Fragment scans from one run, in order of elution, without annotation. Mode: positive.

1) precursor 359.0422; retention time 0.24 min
96.924 3
134.019 2
138.051 5
199.994 3
204.022 3
226.005 2
243.034 2
258.057 2
265.956 1
269.048 17
287.061 6
301.036 9
315.055 4
359.043 100

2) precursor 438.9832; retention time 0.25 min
80.949 12
82.944 11
138.908 4
196.863 5
198.860 5
206.889 4
254.829 5
381.017 19
382.006 4
390.990 4
396.989 4
402.945 5
403.007 100
404.016 7

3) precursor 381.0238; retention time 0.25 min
80.949 33
82.944 10
140.899 10
164.932 12
196.868 14
198.859 12
199.988 7
200.858 9
203.052 100
204.055 8
206.890 11
323.015 7
337.035 5
381.026 50

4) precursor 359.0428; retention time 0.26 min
134.017 1
146.019 2
177.063 1
199.989 6
204.024 5
226.003 2
255.033 6
257.049 2
269.049 23
287.059 2
297.045 2
301.035 11
315.054 2
359.042 100

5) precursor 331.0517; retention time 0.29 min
179.043 4
181.061 6
198.014 4
203.057 4
225.056 12
226.063 4
226.985 4
230.036 4
243.072 6
261.075 4
269.042 10
287.057 7
305.068 17
331.052 100

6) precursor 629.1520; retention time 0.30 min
315.076 16
337.061 100
338.064 12
629.152 10

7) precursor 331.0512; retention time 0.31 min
80.934 5
86.098 5
181.059 7
203.052 12
221.066 6
223.042 6
225.053 8
242.262 6
251.033 6
269.048 7
287.057 30
288.046 7
305.065 12
331.050 100

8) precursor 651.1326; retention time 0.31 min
269.050 6
301.037 4
315.079 100
316.081 8
337.063 3
359.043 73
360.045 7
381.021 4
403.007 5
438.984 6
651.134 31

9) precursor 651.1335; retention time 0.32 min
199.990 4
203.054 5
315.078 100
316.081 14
359.043 55
360.043 10
403.005 5
651.130 22

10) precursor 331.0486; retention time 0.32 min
165.019 5
172.034 4
173.044 5
190.042 4
199.077 9
211.072 6
225.054 15
261.074 9
269.046 9
270.032 5
287.054 13
289.033 4
305.067 21
331.052 100

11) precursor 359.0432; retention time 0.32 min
146.019 3
179.972 2
192.026 2
199.989 5
257.042 2
269.048 24
270.047 4
287.054 5
301.035 4
302.046 2
315.054 3
337.010 2
341.037 2
359.044 100

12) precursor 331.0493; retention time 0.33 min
107.980 6
166.968 6
182.007 6
201.054 7
207.043 6
225.060 10
228.019 7
243.066 17
269.043 6
287.054 18
287.119 7
305.063 15
329.199 6
331.050 100

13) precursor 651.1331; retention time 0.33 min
315.078 100
316.083 10
359.043 78
360.045 8
375.017 3
403.008 3
555.029 4
651.132 25

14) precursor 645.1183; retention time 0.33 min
291.028 3
315.079 20
331.047 7
337.057 7
349.068 4
352.983 3
353.033 100
353.094 3
354.045 7
355.033 4
359.048 11
371.043 6
480.124 5
645.116 19

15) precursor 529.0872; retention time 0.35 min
235.094 5
255.036 6
269.050 8
279.056 6
315.071 14
337.062 100
338.063 12
339.066 7
353.028 11
359.043 53
360.055 10
361.044 8
423.039 7
436.985 8

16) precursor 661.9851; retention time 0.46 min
112.894 11
143.030 10
159.118 10
192.041 23
269.046 11
315.084 13
316.091 10
370.005 11
382.959 11
469.932 13
517.443 10
622.017 28
659.984 100
661.980 26

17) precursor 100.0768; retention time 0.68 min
88.023 16
91.948 7
100.076 100

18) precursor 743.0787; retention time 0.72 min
96.921 11
122.060 15
123.060 8
210.049 12
211.055 13
327.969 8
359.050 10
512.968 7
582.670 8
588.863 8
644.016 100
655.979 8
656.864 11
682.841 8

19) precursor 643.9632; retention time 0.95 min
226.961 71
276.122 41
288.173 90
377.769 90
407.039 66
540.605 80
586.787 41
594.952 100

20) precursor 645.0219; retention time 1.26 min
310.886 51
336.947 49
353.028 54
405.783 51
406.895 59
456.901 79
518.812 46
556.767 49
589.914 100
607.910 41
643.145 82

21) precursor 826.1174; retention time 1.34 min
188.071 31
205.095 36
206.100 9
491.052 8
585.038 8
622.025 100
623.039 31
645.011 8
693.747 15
703.125 9
705.366 12
709.303 10
717.854 10
780.987 9

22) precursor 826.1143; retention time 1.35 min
135.003 9
204.784 5
204.832 6
205.098 23
249.058 7
469.111 7
499.962 6
603.001 6
621.964 6
622.026 100
623.029 11
626.495 6
644.003 14
757.022 6

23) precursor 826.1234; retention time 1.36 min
82.947 4
188.066 11
201.076 3
205.095 23
206.102 5
312.896 6
475.985 3
622.026 100
623.027 14
624.026 4
634.102 4
644.013 7
747.020 3
778.922 4

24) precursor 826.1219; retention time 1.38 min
188.070 9
205.099 10
249.064 5
436.968 6
460.914 6
521.053 7
554.886 4
622.025 100
623.034 8
623.059 11
645.008 4
653.016 5
659.463 5
696.860 5

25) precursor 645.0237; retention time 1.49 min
83.022 100
410.846 33
436.849 31
441.094 38
523.915 36
546.777 38
546.884 44
549.034 38
574.998 24
633.012 28
636.752 24

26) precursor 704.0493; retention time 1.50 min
249.056 4
330.204 3
456.081 3
518.352 4
554.764 3
565.058 3
643.943 13
644.007 100
645.013 24

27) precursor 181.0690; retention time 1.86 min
106.939 4
124.050 16
141.954 12
157.974 2
181.071 100

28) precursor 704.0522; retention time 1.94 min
83.027 7
347.906 4
490.840 5
504.799 4
533.060 3
594.819 6
605.988 3
643.773 4
644.012 100
645.005 20
646.993 4

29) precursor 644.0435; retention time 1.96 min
342.892 53
350.715 45
400.892 100
450.913 43
478.785 49
521.919 39
528.773 47
554.845 51
578.931 71

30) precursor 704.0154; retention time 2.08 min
165.089 11
360.835 8
421.969 11
464.967 15
539.990 11
587.149 8
587.921 11
602.018 10
602.945 9
604.755 11
641.048 15
644.011 100
645.014 52
645.702 12

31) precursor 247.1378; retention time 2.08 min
124.082 7
143.073 7
144.076 5
146.058 19
147.067 8
170.061 6
188.069 100
189.074 17
209.111 6
230.136 6

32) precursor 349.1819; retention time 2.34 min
114.056 5
128.985 5
153.032 6
199.021 9
232.991 10
244.978 17
254.882 7
262.989 5
270.938 6
280.971 6
286.006 7
304.013 17
309.023 6
349.183 100

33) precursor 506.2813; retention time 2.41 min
84.080 18
129.103 22
159.090 35
271.175 28
288.197 18
401.280 21
406.832 18
406.897 16
416.232 16
448.291 20
459.240 26
488.317 31
488.590 32
506.283 100

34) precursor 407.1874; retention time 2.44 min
80.948 10
84.045 12
129.102 8
184.895 12
236.961 8
265.074 8
288.196 9
325.889 12
337.207 9
337.686 14
354.422 10
370.895 9
401.420 16
407.188 100

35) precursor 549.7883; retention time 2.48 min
110.070 33
159.087 14
160.090 7
173.126 15
175.127 10
227.177 7
247.108 7
260.111 7
296.149 30
324.140 16
384.189 7
385.245 7
462.311 7
549.790 100

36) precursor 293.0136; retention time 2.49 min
134.963 4
160.063 8
181.045 6
187.984 8
195.085 13
226.106 6
227.107 10
231.087 6
236.215 9
293.009 100

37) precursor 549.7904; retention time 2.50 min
110.070 20
123.055 9
159.090 18
169.079 8
170.055 9
199.060 9
296.160 9
306.126 9
314.368 15
375.159 9
402.298 9
465.470 8
500.317 10
549.790 100

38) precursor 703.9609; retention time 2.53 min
80.950 10
138.055 19
186.076 18
197.044 16
201.128 13
204.091 21
274.092 49
292.111 11
312.145 11
476.571 11
491.777 13
607.128 12
644.014 100
645.020 21

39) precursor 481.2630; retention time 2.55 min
195.111 6
222.154 8
237.116 8
238.905 7
288.205 7
306.171 12
360.903 6
407.046 10
420.133 7
426.257 8
439.688 7
451.220 11
465.182 10
481.258 100

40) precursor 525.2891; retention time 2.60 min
185.127 10
222.988 13
232.984 8
337.100 12
346.861 8
354.199 6
401.284 8
402.945 6
407.131 8
409.932 6
420.885 8
466.784 7
468.162 6
525.291 100

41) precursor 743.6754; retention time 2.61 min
150.937 13
158.099 13
197.129 11
268.123 12
308.161 12
314.169 12
490.800 12
570.424 13
620.281 17
687.834 12
707.634 12
731.661 12
738.339 21
743.672 100

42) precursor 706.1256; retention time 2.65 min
173.126 9
197.130 6
293.177 6
420.224 12
424.236 7
428.250 8
519.786 15
567.994 6
603.147 6
644.014 100
645.012 25
665.403 7
687.958 7
704.392 12

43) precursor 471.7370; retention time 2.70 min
86.098 86
132.106 100
149.057 44
173.122 43
292.130 55
324.149 61
344.809 43
375.006 44
388.822 39
397.179 45
397.687 75
407.826 40
411.978 48
462.716 42

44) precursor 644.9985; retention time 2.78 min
135.002 97
179.069 75
353.112 97
418.104 100
467.067 81
489.023 86
520.740 72
537.072 78
559.268 81
563.740 78
574.031 92
599.965 69
616.149 75
634.815 92

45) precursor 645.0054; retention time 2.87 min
167.006 25
224.933 27
263.047 30
280.853 24
280.887 33
313.097 29
479.783 42
535.707 48
543.074 29
554.919 27
563.154 25
591.884 35
641.369 53
645.012 100

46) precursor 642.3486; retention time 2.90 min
131.053 44
159.114 40
209.127 50
293.886 48
337.262 59
367.070 46
384.896 45
412.277 100
413.279 91
431.289 50
448.299 40
457.233 38
467.072 50
484.934 50

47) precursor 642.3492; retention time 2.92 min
313.981 46
335.236 77
349.259 49
361.084 39
371.043 46
412.249 46
412.291 43
432.123 58
448.306 43
467.070 100
488.988 84
498.997 42
547.308 76
589.982 51

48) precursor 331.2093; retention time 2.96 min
124.989 9
130.088 9
157.048 8
174.092 8
192.078 10
194.935 9
197.083 8
210.968 9
226.072 14
246.921 9
250.084 9
283.106 14
301.120 22
331.207 100

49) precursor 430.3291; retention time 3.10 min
120.985 9
136.004 7
139.030 7
234.046 6
253.078 6
255.150 6
259.226 11
269.016 8
326.285 6
362.052 8
372.166 7
383.965 9
393.043 7
430.332 100

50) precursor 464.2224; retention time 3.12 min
119.012 22
135.045 27
147.081 26
228.115 17
230.819 17
239.116 16
263.140 17
285.122 18
286.145 18
288.157 100
297.119 18
329.961 20
405.191 22
461.231 26

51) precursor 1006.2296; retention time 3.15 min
209.054 10
221.126 11
263.084 12
265.133 11
316.172 11
559.737 9
613.167 12
644.011 100
645.018 21
807.952 9
852.877 11
961.067 11
995.790 17
1004.664 13

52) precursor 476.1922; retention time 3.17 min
112.075 31
169.065 15
197.058 19
200.953 12
201.056 29
215.068 41
250.002 12
300.115 10
300.157 100
302.161 18
341.126 16
391.014 12
399.856 14
476.189 81

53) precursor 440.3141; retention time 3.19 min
174.083 11
187.075 8
195.116 6
218.992 8
263.112 6
304.952 10
306.944 9
322.921 6
385.194 7
385.987 9
394.827 6
422.150 8
425.277 7
440.317 100

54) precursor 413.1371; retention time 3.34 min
83.021 7
99.988 6
142.939 100
233.101 7
255.141 7
271.199 5
299.062 5
321.251 7
323.033 5
329.064 6
331.214 7
333.169 7
383.354 6
413.139 6

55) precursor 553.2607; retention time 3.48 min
151.043 16
157.095 14
169.105 14
202.096 14
227.097 15
256.138 15
323.198 17
341.211 100
343.225 71
359.220 15
361.248 20
449.095 18
454.291 24
517.236 16

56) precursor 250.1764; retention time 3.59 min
157.026 8
193.027 5
204.083 7
208.858 4
210.928 7
232.080 13
250.177 100

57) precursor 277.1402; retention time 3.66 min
181.124 6
216.161 5
230.956 7
236.866 4
249.919 5
251.168 5
275.272 13
277.144 100

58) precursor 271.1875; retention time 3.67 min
99.044 6
137.083 6
139.076 6
187.123 5
195.135 9
201.056 22
217.127 4
248.120 5
255.157 16
271.186 100

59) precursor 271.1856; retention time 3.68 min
82.944 11
106.891 15
133.101 19
135.052 17
159.045 15
189.020 19
201.057 75
201.090 16
240.228 21
243.096 14
244.100 13
254.251 14
256.264 60
271.187 100

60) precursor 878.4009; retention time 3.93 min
308.125 100
309.128 18
326.135 12
593.261 21
594.268 9

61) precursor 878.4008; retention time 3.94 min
308.125 100
309.127 21
326.134 11
593.268 15
594.266 7

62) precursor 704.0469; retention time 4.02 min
254.021 14
299.134 12
363.144 12
414.869 11
468.959 11
482.893 15
552.812 11
570.968 12
598.246 12
642.310 12
644.012 100
644.089 12
645.024 14
702.068 11

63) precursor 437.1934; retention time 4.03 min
86.105 7
134.015 4
260.916 6
267.945 4
282.094 4
291.164 3
303.124 4
307.968 3
314.878 5
373.204 4
375.202 3
394.891 3
399.059 4
437.195 100

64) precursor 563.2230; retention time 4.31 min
249.146 4
294.825 4
324.895 5
334.947 5
385.202 5
387.191 100
387.284 6
388.191 20
389.189 4
390.236 5
401.198 4
405.201 4
467.976 4
563.228 20

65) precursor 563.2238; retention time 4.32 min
116.993 7
221.004 9
223.175 6
275.042 5
308.198 5
323.200 5
358.444 5
361.240 6
381.151 4
387.190 100
388.191 25
390.203 6
424.099 4
563.227 23

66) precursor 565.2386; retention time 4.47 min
221.011 10
222.010 7
223.165 8
237.187 7
239.006 7
387.256 10
389.204 100
389.965 7
390.210 39
391.210 7
407.263 9
503.383 8
562.276 8
565.243 27

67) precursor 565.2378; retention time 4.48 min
177.020 9
239.015 7
255.050 8
326.214 10
387.186 7
388.875 6
389.207 100
390.219 17
398.976 7
454.227 7
467.240 8
483.237 11
543.088 6
565.232 18

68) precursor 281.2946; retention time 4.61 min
82.945 6
95.085 8
125.135 10
151.121 8
165.092 13
169.164 7
238.056 7
261.159 14
269.076 13
279.153 6
281.294 100

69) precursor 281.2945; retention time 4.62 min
114.926 10
133.083 5
161.095 9
177.957 10
189.176 9
197.131 17
220.130 6
220.947 15
241.037 11
270.142 9
271.170 8
281.293 100

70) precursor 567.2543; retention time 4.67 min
291.243 5
293.732 8
293.978 7
310.329 6
337.193 7
391.222 100
391.390 8
392.219 48
393.227 10
428.011 7
459.936 5
564.356 7
565.308 10
567.254 42

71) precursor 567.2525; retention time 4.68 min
221.005 12
239.133 9
247.018 6
282.284 7
312.885 8
321.070 6
324.849 9
391.222 100
392.227 52
405.210 7
444.758 7
548.366 6
553.346 6
565.356 6

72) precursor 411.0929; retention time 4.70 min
195.064 14
284.860 8
291.080 8
314.918 10
318.290 8
337.196 8
343.197 12
345.246 8
369.166 22
373.164 10
400.264 8
409.204 11
409.228 11
411.093 100

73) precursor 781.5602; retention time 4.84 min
146.978 7
184.074 100
244.847 4
248.881 4
452.806 5
460.984 4
479.370 6
481.220 5
499.269 5
511.323 4
597.488 11
598.482 5
701.118 7
721.480 8

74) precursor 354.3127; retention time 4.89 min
80.947 31
99.062 35
117.073 49
131.089 44
148.094 27
255.008 21
284.085 25
295.280 37
313.290 36
314.297 24
325.251 26
331.304 100
332.304 28
350.306 25

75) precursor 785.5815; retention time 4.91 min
80.947 5
146.983 4
184.071 100
185.077 10
308.876 4
327.288 4
435.249 5
468.784 4
545.157 5
719.307 9
782.562 14
783.520 5
783.567 6
785.588 9

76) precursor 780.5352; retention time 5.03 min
124.997 5
146.984 16
184.072 100
277.169 6
331.826 7
423.164 6
504.748 7
516.027 5
575.487 6
576.494 6
640.568 5
722.467 9
747.373 6
776.678 5

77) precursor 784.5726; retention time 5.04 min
146.983 7
179.004 4
184.073 100
185.077 15
317.206 4
526.331 4
597.485 6
598.497 6
723.518 5
780.547 11
781.560 14
781.883 5
782.567 18
784.584 36

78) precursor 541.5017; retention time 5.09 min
81.073 12
128.070 10
173.019 11
271.121 14
273.185 11
289.219 17
295.275 13
311.297 12
313.299 12
335.160 15
485.113 15
511.286 13
538.353 13
541.503 100

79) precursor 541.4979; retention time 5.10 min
178.013 16
193.197 12
214.116 15
223.128 11
224.172 12
227.907 10
256.260 18
285.298 11
293.219 13
397.182 12
448.199 11
499.296 14
524.493 13
541.502 100

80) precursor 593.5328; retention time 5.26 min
129.071 8
162.134 15
261.144 8
279.230 20
314.296 8
341.246 14
445.362 8
448.035 8
563.330 9
575.526 45
576.516 21
577.514 8
590.560 12
593.533 100

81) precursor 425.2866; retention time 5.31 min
87.977 7
175.150 7
266.852 6
269.188 5
273.192 5
330.111 6
342.244 6
345.203 8
359.209 6
369.315 11
373.217 6
378.368 6
387.321 6
425.286 100

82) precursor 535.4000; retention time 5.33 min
142.997 13
185.132 15
279.243 12
308.179 12
339.246 54
365.262 12
368.280 16
381.329 14
475.390 13
499.278 13
515.300 13
517.266 14
533.380 38
535.392 100

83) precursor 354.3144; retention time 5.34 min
75.027 10
77.007 16
95.083 9
117.074 10
131.088 12
145.105 8
147.085 19
313.289 30
314.290 13
315.293 8
331.302 100
332.299 20
349.314 11
354.316 47

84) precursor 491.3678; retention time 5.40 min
117.999 6
185.900 7
193.157 6
199.141 6
205.190 8
231.175 6
239.154 6
245.779 9
304.252 6
353.259 6
433.375 8
438.346 7
489.354 22
491.366 100

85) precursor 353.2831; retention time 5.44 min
85.046 33
109.097 49
185.006 34
191.038 46
225.884 71
284.814 48
295.276 33
313.291 44
314.296 40
331.300 100
331.714 42
332.310 81
349.174 47
349.311 84

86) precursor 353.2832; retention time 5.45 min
126.027 20
127.095 14
141.111 18
195.041 11
237.220 12
243.211 17
253.198 15
286.017 18
313.291 24
331.304 100
349.187 11
349.315 14
351.153 17
351.194 13

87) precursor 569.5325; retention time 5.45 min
295.274 1
299.237 1
311.308 1
317.249 4
327.334 2
331.301 2
531.438 2
535.329 1
551.524 9
552.525 2
566.566 3
567.407 5
567.458 1
569.534 100

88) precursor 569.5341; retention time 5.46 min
219.172 3
281.293 5
282.295 4
283.283 11
317.258 6
401.131 4
536.346 3
537.396 3
551.526 3
566.556 5
567.257 5
567.406 7
567.574 4
569.533 100

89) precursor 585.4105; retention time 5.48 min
247.159 9
251.066 17
268.204 9
299.140 12
300.136 7
313.215 8
327.231 11
357.197 7
361.231 100
362.228 15
517.311 9
551.231 10
566.378 9
585.413 61

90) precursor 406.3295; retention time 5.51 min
81.020 7
179.061 6
191.136 9
193.192 6
251.992 7
273.029 5
300.119 8
301.806 7
339.225 8
351.221 6
357.228 5
360.325 58
404.814 7
406.325 100

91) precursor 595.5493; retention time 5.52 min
161.132 14
389.342 14
391.198 18
405.375 15
406.373 20
557.458 25
558.464 18
559.456 15
575.463 18
576.464 20
577.359 14
592.458 15
593.362 19
595.547 100

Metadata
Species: Homo sapiens
Instrument: maXis
Preparation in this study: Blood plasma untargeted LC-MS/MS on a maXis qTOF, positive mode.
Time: 060 min after dosing
Clinical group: after antibiotics
Material: blood plasma
Treatment: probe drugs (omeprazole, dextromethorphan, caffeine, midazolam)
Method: LC-MS/MS positive mode maXis
Dataset: INN - Drug Metabolism Blood
Tags: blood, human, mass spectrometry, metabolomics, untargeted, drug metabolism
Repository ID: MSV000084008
